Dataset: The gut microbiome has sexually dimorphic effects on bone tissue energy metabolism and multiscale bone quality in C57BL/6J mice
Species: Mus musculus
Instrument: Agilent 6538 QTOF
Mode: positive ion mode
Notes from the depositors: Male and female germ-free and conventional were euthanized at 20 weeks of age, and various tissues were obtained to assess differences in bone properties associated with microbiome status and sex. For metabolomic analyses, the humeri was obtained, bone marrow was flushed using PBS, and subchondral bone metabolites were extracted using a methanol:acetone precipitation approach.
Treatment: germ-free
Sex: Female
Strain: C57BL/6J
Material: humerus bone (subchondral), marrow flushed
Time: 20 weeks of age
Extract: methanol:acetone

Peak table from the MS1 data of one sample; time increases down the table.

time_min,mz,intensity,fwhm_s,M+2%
24.20,170.959,2.3e3,14,-
24.22,217.103,7.0e3,35,-
24.22,369.258,2.2e3,14,-
24.25,124.152,2.5e3,8,-
24.27,200.945,3.6e3,11,-
24.27,447.901,2.4e3,14,-
24.27,288.150,1.5e3,11,-
24.29,556.848,2.4e3,12,-
24.32,289.155,1.7e3,14,-
24.32,254.244,1.7e3,31,-
24.34,719.843,1.5e3,11,-
24.36,608.875,3.1e3,12,-
24.36,291.110,2.5e3,15,-
24.36,213.144,1.5e3,11,-
24.41,231.053,3.4e3,19,-
24.43,406.944,1.8e3,11,-
24.43,583.873,1.4e3,12,-
24.45,162.996,6.7e3,23,-
24.45,274.058,1.6e3,11,-
24.47,702.859,5.9e3,50,-
24.47,120.078,1.7e3,12,-
24.50,132.075,1.7e3,11,-
24.52,369.258,1.4e3,11,-
24.57,610.910,1.9e3,25,-
24.57,162.008,1.7e3,11,-
24.61,744.848,1.6e3,10,-
24.68,288.150,2.2e3,10,-
24.68,437.183,1.9e3,11,-
24.68,323.039,1.7e3,14,-
24.70,315.187,1.6e3,16,-
24.70,175.118,1.5e3,10,-
24.70,116.102,1.4e3,11,-
24.70,447.894,1.4e3,16,-
24.72,126.969,3.8e3,12,-
24.72,230.979,1.5e3,16,-
24.77,744.839,1.9e3,7,-
24.79,118.968,1.5e3,10,-
24.81,163.125,1.6e3,10,-
24.81,102.239,1.3e3,8,-
24.84,178.154,1.5e3,20,-
24.86,132.075,1.5e3,8,-
24.88,203.061,1.5e3,10,-
24.91,305.154,4.5e3,44,-
24.91,231.058,3.1e3,30,-
